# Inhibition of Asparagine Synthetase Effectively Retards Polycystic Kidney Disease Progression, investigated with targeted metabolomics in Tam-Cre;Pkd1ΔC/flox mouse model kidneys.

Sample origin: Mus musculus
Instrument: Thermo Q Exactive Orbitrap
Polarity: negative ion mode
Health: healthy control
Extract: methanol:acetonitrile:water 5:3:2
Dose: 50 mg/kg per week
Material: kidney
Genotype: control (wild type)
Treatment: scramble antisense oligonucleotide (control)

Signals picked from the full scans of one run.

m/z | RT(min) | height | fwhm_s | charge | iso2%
257.103 | 3.74 | 1.5e5 | 3 | - | -
597.368 | 3.74 | 1.5e5 | 2 | - | -
819.551 | 3.74 | 1.4e5 | 3 | - | -
213.077 | 3.74 | 1.3e5 | 5 | - | -
273.134 | 3.74 | 1.3e5 | 5 | - | -
287.114 | 3.74 | 1.2e5 | 4 | - | -
766.503 | 3.74 | 1.2e5 | 3 | - | -
821.567 | 3.74 | 1.2e5 | 3 | - | -
102.020 | 3.74 | 1.0e5 | 2 | - | -
950.522 | 3.74 | 9.8e4 | 1 | - | -
217.108 | 3.74 | 9.6e4 | 3 | - | -
303.145 | 3.74 | 8.7e4 | 2 | - | -
357.123 | 3.74 | 8.6e4 | 2 | - | -
818.546 | 3.74 | 8.5e4 | 3 | - | -
303.109 | 3.74 | 8.4e4 | 5 | - | -
245.067 | 3.74 | 8.3e4 | 2 | - | -
315.145 | 3.74 | 7.7e4 | 8 | - | -
240.081 | 3.74 | 7.6e4 | 6 | - | -
425.364 | 3.74 | 7.4e4 | 3 | - | -
451.292 | 3.74 | 7.1e4 | 6 | - | -
223.028 | 3.74 | 7.0e4 | 5 | - | -
201.040 | 3.74 | 6.9e4 | 6 | - | -
924.506 | 3.74 | 6.7e4 | 2 | - | -
221.067 | 3.74 | 6.2e4 | 5 | - | -
205.072 | 3.74 | 6.0e4 | 4 | - | -
285.083 | 3.75 | 4.8e5 | 3 | - | -
346.993 | 3.75 | 4.4e5 | 3 | - | -
207.106 | 3.75 | 4.3e5 | 4 | - | -
854.592 | 3.75 | 3.9e5 | 2 | 1 | -
140.986 | 3.75 | 3.7e5 | 2 | - | -
134.865 | 3.75 | 2.3e5 | 8 | - | -
273.098 | 3.75 | 2.1e5 | 4 | - | -
91.004 | 3.75 | 1.9e5 | 2 | - | -
117.055 | 3.75 | 1.7e5 | 3 | - | -
189.077 | 3.75 | 1.5e5 | 3 | - | -
231.124 | 3.75 | 1.4e5 | 2 | - | -
185.082 | 3.75 | 1.3e5 | 4 | - | -
133.051 | 3.75 | 1.3e5 | 1 | - | -
116.035 | 3.75 | 1.3e5 | 1 | - | -
749.937 | 3.75 | 1.1e5 | 1 | 2 | -
352.202 | 3.75 | 9.9e4 | 2 | - | -
131.071 | 3.75 | 9.6e4 | 3 | - | -
219.087 | 3.75 | 9.4e4 | 4 | - | -
233.103 | 3.75 | 8.2e4 | 2 | - | -
317.124 | 3.75 | 8.1e4 | 5 | - | -
340.000 | 3.75 | 8.1e4 | 2 | - | -
740.524 | 3.75 | 7.8e4 | 2 | - | -
93.001 | 3.75 | 7.6e4 | 4 | - | -
87.463 | 3.75 | 7.2e4 | 2 | - | -
275.114 | 3.75 | 6.8e4 | 8 | - | -
283.104 | 3.75 | 6.7e4 | 3 | - | -
227.202 | 3.75 | 6.4e4 | 17 | - | -
592.364 | 3.75 | 6.4e4 | 2 | - | -
143.035 | 3.75 | 6.4e4 | 8 | - | -
128.035 | 3.75 | 4.9e5 | 1 | - | -
141.017 | 3.75 | 4.7e5 | 2 | - | -
215.092 | 3.75 | 4.4e5 | 3 | 1 | -
834.529 | 3.75 | 3.8e5 | 2 | 1 | -
762.944 | 3.75 | 3.5e5 | 1 | 2 | -
173.082 | 3.75 | 2.3e5 | 3 | - | -
856.608 | 3.75 | 2.3e5 | 2 | 1 | 21
161.046 | 3.75 | 2.2e5 | 8 | - | -
259.119 | 3.75 | 2.1e5 | 3 | - | -
103.040 | 3.75 | 2.0e5 | 2 | - | -
885.550 | 3.75 | 2.0e5 | 2 | - | -
766.538 | 3.75 | 1.9e5 | 2 | 1 | -
115.040 | 3.75 | 1.9e5 | 8 | - | -
790.539 | 3.75 | 1.8e5 | 2 | 1 | -
121.030 | 3.75 | 1.6e5 | 4 | - | -
72.993 | 3.75 | 1.5e5 | 5 | - | -
203.092 | 3.75 | 1.4e5 | 2 | - | -
229.108 | 3.75 | 1.3e5 | 4 | - | -
123.902 | 3.75 | 1.3e5 | 8 | - | -
168.034 | 3.75 | 1.3e5 | 2 | - | -
189.041 | 3.75 | 1.2e5 | 6 | - | -
806.498 | 3.75 | 1.2e5 | 2 | - | -
243.087 | 3.75 | 1.2e5 | 3 | - | -
193.028 | 3.75 | 1.1e5 | 1 | - | -
289.129 | 3.75 | 1.0e5 | 2 | - | -
306.197 | 3.75 | 1.0e5 | 14 | - | -
887.564 | 3.75 | 1.0e5 | 2 | - | -
247.082 | 3.75 | 9.9e4 | 4 | - | -
845.566 | 3.75 | 9.3e4 | 2 | - | -
241.108 | 3.75 | 9.0e4 | 3 | - | -
872.496 | 3.75 | 8.4e4 | 2 | - | -
124.007 | 3.75 | 8.3e4 | 2 | - | -
92.288 | 3.75 | 8.3e4 | 2 | - | -
257.139 | 3.75 | 8.2e4 | 3 | - | -
301.166 | 3.75 | 8.1e4 | 1 | - | -
331.140 | 3.75 | 7.7e4 | 4 | - | -
127.040 | 3.75 | 7.6e4 | 3 | - | -
201.113 | 3.75 | 7.5e4 | 5 | - | -
285.098 | 3.75 | 7.2e4 | 5 | - | -
299.150 | 3.75 | 7.1e4 | 4 | - | -
173.118 | 3.75 | 7.0e4 | 4 | - | -
746.513 | 3.75 | 6.9e4 | 1 | - | -
317.161 | 3.75 | 6.9e4 | 6 | - | -
857.675 | 3.75 | 6.7e4 | 3 | 1 | -
407.266 | 3.75 | 6.6e4 | 2 | - | -
170.046 | 3.75 | 6.4e4 | 2 | - | -
85.949 | 3.75 | 6.2e4 | 2 | - | -
464.315 | 3.75 | 6.1e4 | 2 | - | -
859.690 | 3.75 | 6.1e4 | 2 | - | -
468.289 | 3.75 | 6.1e4 | 4 | - | -
145.087 | 3.75 | 6.0e4 | 3 | - | -
271.082 | 3.75 | 5.9e4 | 4 | - | -
127.076 | 3.75 | 5.9e4 | 2 | - | -
417.322 | 3.75 | 5.7e4 | 4 | - | -
155.002 | 3.76 | 6.7e5 | 2 | - | -
852.576 | 3.76 | 3.8e5 | 3 | 1 | -
145.051 | 3.76 | 3.6e5 | 5 | - | -
878.592 | 3.76 | 3.4e5 | 2 | 1 | 20
747.565 | 3.76 | 3.1e5 | 3 | 1 | -
89.174 | 3.76 | 2.7e5 | 2 | - | -
739.941 | 3.76 | 2.7e5 | 2 | 2 | -
75.009 | 3.76 | 2.5e5 | 2 | - | -
769.952 | 3.76 | 2.3e5 | 2 | 2 | -
850.560 | 3.76 | 2.0e5 | 2 | 1 | -
820.564 | 3.76 | 2.0e5 | 2 | - | -
134.047 | 3.76 | 1.9e5 | 2 | - | -
756.944 | 3.76 | 1.5e5 | 1 | 2 | -
742.539 | 3.76 | 1.4e5 | 2 | - | -
229.072 | 3.76 | 1.2e5 | 4 | - | -
243.124 | 3.76 | 1.1e5 | 3 | - | -
89.285 | 3.76 | 1.1e5 | 2 | - | -
271.119 | 3.76 | 1.0e5 | 4 | - | -
199.098 | 3.76 | 9.6e4 | 2 | - | -
91.841 | 3.76 | 9.2e4 | 2 | - | -
210.008 | 3.76 | 9.2e4 | 1 | - | -
182.013 | 3.76 | 8.6e4 | 1 | - | -
240.077 | 3.76 | 8.6e4 | 13 | - | -
838.560 | 3.76 | 7.7e4 | 3 | - | -
814.561 | 3.76 | 7.6e4 | 2 | - | -
824.544 | 3.76 | 7.6e4 | 1 | - | -
778.560 | 3.76 | 7.5e4 | 2 | - | -
183.066 | 3.76 | 6.9e4 | 3 | - | -
315.181 | 3.76 | 6.6e4 | 2 | - | -
160.062 | 3.76 | 6.6e4 | 3 | - | -
113.024 | 3.76 | 6.5e4 | 4 | - | -
419.320 | 3.76 | 6.4e4 | 3 | - | -
245.139 | 3.76 | 6.4e4 | 2 | - | -
85.030 | 3.76 | 6.4e4 | 9 | - | -
450.297 | 3.76 | 6.1e4 | 3 | - | -
792.533 | 3.76 | 6.5e5 | 2 | 1 | 29
866.592 | 3.76 | 3.2e5 | 2 | 1 | -
868.607 | 3.76 | 3.1e5 | 2 | 1 | -
892.607 | 3.76 | 2.8e5 | 2 | 1 | 17
761.582 | 3.76 | 2.6e5 | 3 | 1 | -
90.731 | 3.76 | 2.4e5 | 2 | - | -
870.622 | 3.76 | 2.0e5 | 2 | 1 | -
864.576 | 3.76 | 1.8e5 | 3 | 1 | -
90.843 | 3.76 | 1.1e5 | 3 | - | -
745.550 | 3.76 | 9.3e4 | 3 | - | -
871.691 | 3.76 | 9.3e4 | 2 | - | -
93.398 | 3.76 | 8.0e4 | 2 | - | -
93.846 | 3.76 | 7.1e4 | 2 | - | -
80.917 | 3.77 | 4.7e5 | 22 | - | -
187.098 | 3.77 | 1.4e5 | 6 | - | -
654.342 | 3.77 | 1.2e5 | 1 | - | -
640.326 | 3.77 | 1.1e5 | 1 | 1 | -
759.566 | 3.77 | 8.9e4 | 4 | 1 | -
576.331 | 3.77 | 6.6e4 | 1 | - | -
347.003 | 3.78 | 4.7e5 | 8 | 1 | 40
127.001 | 3.78 | 4.2e5 | 2 | - | -
132.900 | 3.78 | 2.4e5 | 7 | - | -
137.892 | 3.78 | 2.0e5 | 6 | - | -
153.869 | 3.78 | 1.3e5 | 2 | - | -
582.378 | 3.78 | 1.0e5 | 4 | - | -
288.998 | 3.78 | 6.2e4 | 1 | - | -
155.866 | 3.78 | 1.1e5 | 3 | - | -
588.331 | 3.78 | 6.5e5 | 1 | 1 | -
160.936 | 3.78 | 5.1e5 | 2 | - | -
234.976 | 3.78 | 1.5e5 | 2 | - | -
119.035 | 3.78 | 1.2e5 | 13 | - | -
302.101 | 3.78 | 7.4e4 | 1 | - | -
612.331 | 3.79 | 6.5e5 | 1 | 1 | -
127.001 | 3.79 | 6.3e5 | 1 | - | -
100.934 | 3.79 | 4.8e5 | 3 | - | -
316.117 | 3.79 | 9.6e4 | 1 | - | -
343.995 | 3.79 | 3.8e5 | 2 | 1 | -
162.931 | 3.79 | 1.6e5 | 1 | - | -
156.991 | 3.79 | 1.1e5 | 3 | - | -
171.103 | 3.80 | 2.3e5 | 7 | - | -
320.880 | 3.80 | 2.0e5 | 1 | - | -
242.176 | 3.80 | 1.9e5 | 2 | - | -
526.315 | 3.80 | 1.7e5 | 1 | - | -
280.866 | 3.80 | 1.6e5 | 1 | - | -
240.908 | 3.80 | 1.5e5 | 2 | - | -
201.893 | 3.80 | 1.5e5 | 1 | - | -
512.299 | 3.80 | 1.3e5 | 1 | - | -
318.885 | 3.80 | 1.1e5 | 1 | - | -
185.118 | 3.80 | 8.8e4 | 2 | - | -
429.213 | 3.80 | 7.5e4 | 2 | - | -
96.960 | 3.80 | 5.0e5 | 2 | - | -
278.870 | 3.80 | 4.4e5 | 1 | - | -
118.924 | 3.80 | 3.5e5 | 2 | - | -
238.912 | 3.80 | 1.6e5 | 2 | - | -
281.249 | 3.80 | 1.4e5 | 4 | 1 | -
418.810 | 3.80 | 1.4e5 | 1 | - | -
180.941 | 3.80 | 1.3e5 | 1 | - | -
176.949 | 3.80 | 1.1e5 | 3 | - | -
358.843 | 3.80 | 1.1e5 | 1 | - | -
279.870 | 3.80 | 9.7e4 | 1 | - | -
484.365 | 3.80 | 7.9e4 | 3 | - | -
514.673 | 3.80 | 7.7e4 | 1 | - | -
292.899 | 3.80 | 6.9e4 | 2 | - | -
258.918 | 3.80 | 6.4e4 | 1 | - | -
158.891 | 3.80 | 6.4e4 | 1 | - | -
98.972 | 3.81 | 3.5e5 | 3 | - | -
277.874 | 3.81 | 3.0e5 | 2 | - | -
568.362 | 3.81 | 1.9e5 | 3 | 1 | -
554.346 | 3.81 | 1.8e5 | 2 | 1 | -
213.150 | 3.81 | 1.3e5 | 1 | - | -
178.945 | 3.81 | 1.2e5 | 2 | - | -
88.988 | 3.81 | 1.2e5 | 5 | - | -
164.889 | 3.81 | 1.1e5 | 1 | - | -
569.105 | 3.81 | 7.7e4 | 2 | - | -
156.997 | 3.81 | 7.4e4 | 2 | - | -
311.169 | 3.81 | 6.9e4 | 2 | - | -
346.056 | 3.81 | 6.9e4 | 3 | - | -
301.907 | 3.81 | 6.3e4 | 1 | - | -
290.903 | 3.81 | 6.1e4 | 2 | - | -
161.890 | 3.81 | 5.8e4 | 1 | - | -
256.922 | 3.81 | 5.7e4 | 2 | - | -
354.852 | 3.81 | 2.4e5 | 2 | 1 | 107
199.897 | 3.81 | 1.5e5 | 2 | - | -
202.903 | 3.81 | 1.1e5 | 2 | - | -
575.104 | 3.81 | 1.1e5 | 2 | 1 | 44
96.976 | 3.81 | 9.3e4 | 4 | - | -
236.916 | 3.81 | 9.3e4 | 2 | - | -
616.326 | 3.81 | 8.2e4 | 1 | - | -
573.103 | 3.81 | 7.6e4 | 2 | - | -
572.104 | 3.81 | 7.5e4 | 2 | - | -
142.979 | 3.81 | 6.8e4 | 2 | - | -
574.104 | 3.81 | 6.7e4 | 2 | - | -
180.860 | 3.81 | 6.4e4 | 2 | - | -
227.165 | 3.81 | 5.8e4 | 2 | - | -
306.990 | 3.81 | 5.8e4 | 2 | - | -
478.294 | 3.82 | 7.1e5 | 2 | 1 | 5
159.894 | 3.82 | 4.2e5 | 6 | - | -
161.894 | 3.82 | 2.7e5 | 6 | - | -
164.896 | 3.82 | 2.7e5 | 4 | - | -
204.904 | 3.82 | 1.5e5 | 2 | - | -
592.326 | 3.82 | 1.1e5 | 1 | - | -
630.341 | 3.82 | 1.1e5 | 2 | - | -
201.904 | 3.82 | 8.0e4 | 3 | - | -
312.856 | 3.82 | 7.2e4 | 3 | - | -
143.108 | 3.82 | 7.0e4 | 3 | - | -
203.905 | 3.82 | 5.9e4 | 3 | - | -
191.020 | 3.82 | 5.7e4 | 10 | - | -
162.893 | 3.82 | 6.4e5 | 16 | - | -
237.871 | 3.82 | 3.1e5 | 18 | - | -
238.870 | 3.82 | 2.8e5 | 18 | - | -
274.879 | 3.82 | 2.2e5 | 3 | - | -
197.901 | 3.82 | 1.9e5 | 2 | - | -
242.873 | 3.82 | 1.7e5 | 18 | - | -
352.856 | 3.82 | 7.4e4 | 2 | - | -
160.893 | 3.83 | 4.5e5 | 6 | - | -
240.871 | 3.83 | 4.3e5 | 18 | - | -
156.895 | 3.83 | 3.6e5 | 6 | - | -
157.123 | 3.83 | 3.1e5 | 2 | - | -
234.872 | 3.83 | 2.4e5 | 18 | - | -
158.893 | 3.83 | 2.3e5 | 8 | - | -
236.870 | 3.83 | 1.6e5 | 18 | - | -
522.238 | 3.83 | 1.6e5 | 6 | 2 | -
239.871 | 3.83 | 1.5e5 | 18 | - | -
172.998 | 3.83 | 1.2e5 | 6 | - | -
262.819 | 3.83 | 6.5e4 | 5 | - | -
594.341 | 3.83 | 6.2e5 | 1 | 1 | -
482.349 | 3.83 | 1.1e5 | 3 | 1 | -
264.952 | 3.83 | 7.6e4 | 17 | - | -
279.233 | 3.83 | 1.6e5 | 3 | 1 | -
818.555 | 3.83 | 1.5e5 | 5 | 1 | -
240.081 | 3.83 | 6.8e4 | 11 | - | -
468.333 | 3.83 | 6.2e4 | 3 | 1 | -
255.197 | 3.83 | 5.8e4 | 2 | - | -
588.331 | 3.84 | 5.1e5 | 2 | 1 | 6
171.139 | 3.84 | 2.3e5 | 2 | - | -
552.331 | 3.84 | 1.3e5 | 2 | 1 | -
538.315 | 3.84 | 8.6e4 | 2 | - | -
676.420 | 3.84 | 8.3e4 | 2 | - | -
636.261 | 3.84 | 6.6e4 | 2 | 1 | -
608.357 | 3.84 | 4.0e5 | 1 | 1 | -
580.326 | 3.84 | 2.8e5 | 2 | 1 | -
604.326 | 3.84 | 1.4e5 | 2 | 1 | -
299.099 | 3.85 | 3.2e5 | 13 | 1 | 7
378.241 | 3.85 | 1.7e5 | 2 | 1 | -
271.228 | 3.85 | 9.5e4 | 3 | - | -
269.212 | 3.85 | 9.1e4 | 5 | - | -
632.357 | 3.85 | 7.3e4 | 1 | - | -
383.317 | 3.85 | 7.3e4 | 4 | - | -
299.044 | 3.85 | 6.0e4 | 9 | - | -
634.373 | 3.85 | 3.6e5 | 1 | 1 | -
106.041 | 3.85 | 1.8e5 | 4 | - | -
96.970 | 3.85 | 1.7e5 | 17 | - | -
185.155 | 3.85 | 6.3e4 | 2 | - | -
348.001 | 3.86 | 3.1e5 | 11 | - | -
580.363 | 3.86 | 1.1e5 | 1 | - | -
648.388 | 3.87 | 1.7e5 | 1 | 1 | -
118.927 | 3.87 | 1.7e5 | 6 | - | -
78.919 | 3.88 | 4.2e5 | 10 | - | -
339.003 | 3.88 | 9.3e4 | 10 | - | -
195.906 | 3.88 | 7.2e5 | 4 | - | -
199.170 | 3.88 | 9.5e4 | 3 | - | -
192.911 | 3.89 | 2.4e5 | 22 | - | -
341.197 | 3.90 | 6.5e4 | 31 | - | -
135.895 | 3.91 | 2.7e5 | 4 | - | -
118.927 | 3.91 | 1.8e5 | 6 | - | -
196.910 | 3.91 | 6.1e4 | 13 | - | -
196.904 | 3.91 | 5.9e4 | 8 | - | -
214.859 | 3.92 | 2.3e5 | 13 | - | -
176.895 | 3.92 | 7.6e4 | 9 | - | -
674.404 | 3.93 | 7.5e4 | 3 | 1 | -
136.892 | 3.93 | 5.3e5 | 4 | - | -
272.883 | 3.93 | 5.2e5 | 26 | - | -
273.883 | 3.93 | 1.2e5 | 21 | - | -
400.763 | 3.93 | 6.4e4 | 12 | - | -
594.342 | 3.93 | 5.9e4 | 3 | - | -
217.854 | 3.94 | 5.2e5 | 13 | 1 | 3
337.796 | 3.94 | 3.3e5 | 17 | - | -
292.837 | 3.94 | 2.6e5 | 11 | - | -
342.798 | 3.94 | 1.7e5 | 17 | - | -
372.808 | 3.94 | 1.6e5 | 10 | 1 | 17
317.779 | 3.94 | 9.2e4 | 10 | - | -
94.981 | 3.94 | 4.9e5 | 25 | - | -
338.795 | 3.95 | 3.3e5 | 17 | - | -
334.797 | 3.96 | 2.6e5 | 17 | 1 | 70
339.796 | 3.96 | 2.2e5 | 17 | - | -
296.829 | 3.96 | 1.7e5 | 12 | - | -
218.852 | 3.96 | 1.1e5 | 12 | - | -
234.820 | 3.96 | 6.4e4 | 6 | - | -
256.846 | 3.96 | 2.2e5 | 15 | - | -
156.921 | 3.96 | 1.0e5 | 21 | - | -
340.796 | 3.97 | 4.5e5 | 17 | - | -
78.919 | 3.97 | 4.0e5 | 2 | - | -
316.779 | 3.97 | 2.9e5 | 10 | - | -
161.100 | 3.97 | 1.1e5 | 13 | - | -
83.025 | 3.98 | 2.8e5 | 7 | - | -
341.796 | 3.98 | 7.8e4 | 16 | - | -
78.919 | 3.99 | 3.9e5 | 1 | - | -
118.927 | 3.99 | 1.5e5 | 2 | - | -
78.919 | 4.01 | 4.0e5 | 7 | - | -
195.906 | 4.01 | 4.7e5 | 7 | - | -
106.041 | 4.01 | 3.9e5 | 3 | - | -
74.025 | 4.01 | 1.5e5 | 12 | - | -
109.041 | 4.01 | 1.1e5 | 4 | - | -
115.051 | 4.02 | 1.5e5 | 11 | - | -
316.890 | 4.03 | 1.4e5 | 18 | - | -
83.025 | 4.05 | 4.6e5 | 2 | - | -
106.041 | 4.06 | 3.5e5 | 3 | - | -
74.025 | 4.08 | 1.6e5 | 5 | - | -
115.051 | 4.08 | 1.5e5 | 4 | - | -
118.927 | 4.08 | 1.1e5 | 17 | - | -
83.025 | 4.09 | 4.9e5 | 2 | - | -
220.914 | 4.09 | 7.4e4 | 30 | - | -
83.025 | 4.11 | 5.0e5 | 1 | - | -
352.945 | 4.14 | 7.0e4 | 8 | - | -
195.906 | 4.14 | 4.4e5 | 4 | - | -
181.009 | 4.14 | 1.1e5 | 8 | - | -
270.942 | 4.14 | 1.1e5 | 8 | - | -
127.001 | 4.15 | 7.1e5 | 4 | 1 | -
84.991 | 4.15 | 1.8e5 | 15 | - | -
246.981 | 4.15 | 9.5e4 | 14 | 1 | -
310.935 | 4.15 | 9.5e4 | 6 | - | -
228.932 | 4.15 | 7.1e4 | 8 | - | -
112.986 | 4.15 | 2.6e5 | 5 | - | -
99.006 | 4.15 | 2.5e5 | 8 | - | -
204.971 | 4.15 | 1.8e5 | 9 | - | -
115.051 | 4.15 | 1.6e5 | 3 | - | -
100.986 | 4.15 | 8.8e4 | 9 | - | -
286.974 | 4.15 | 7.1e4 | 10 | - | -
176.984 | 4.16 | 5.8e4 | 8 | - | -
83.025 | 4.16 | 6.8e5 | 3 | - | -
155.002 | 4.16 | 2.3e5 | 8 | - | -
159.894 | 4.16 | 2.0e5 | 9 | - | -
162.960 | 4.16 | 9.0e4 | 10 | - | -
80.917 | 4.17 | 4.0e5 | 13 | - | -
74.025 | 4.19 | 1.7e5 | 3 | - | -
115.051 | 4.20 | 1.7e5 | 3 | - | -
121.030 | 4.21 | 7.6e4 | 3 | - | -
112.986 | 4.21 | 2.0e5 | 8 | - | -
115.051 | 4.21 | 1.9e5 | 1 | - | -
122.036 | 4.21 | 5.8e4 | 2 | - | -
106.041 | 4.23 | 5.2e5 | 9 | - | -
109.041 | 4.23 | 2.6e5 | 12 | - | -
78.919 | 4.24 | 3.8e5 | 12 | - | -
98.025 | 4.25 | 1.5e5 | 16 | - | -
94.981 | 4.26 | 3.4e5 | 19 | - | -
121.030 | 4.26 | 7.9e4 | 3 | - | -
159.894 | 4.28 | 1.5e5 | 10 | - | -
134.895 | 4.29 | 2.3e5 | 1 | - | -
106.041 | 4.30 | 3.6e5 | 3 | - | -
127.001 | 4.30 | 3.8e5 | 2 | - | -
122.036 | 4.30 | 5.9e4 | 3 | - | -
107.025 | 4.30 | 5.8e4 | 7 | - | -
121.030 | 4.33 | 7.7e4 | 5 | - | -
127.001 | 4.33 | 3.6e5 | 2 | - | -
126.965 | 4.33 | 4.4e5 | 20 | - | -
109.041 | 4.34 | 2.0e5 | 4 | - | -
107.025 | 4.34 | 6.4e4 | 2 | - | -
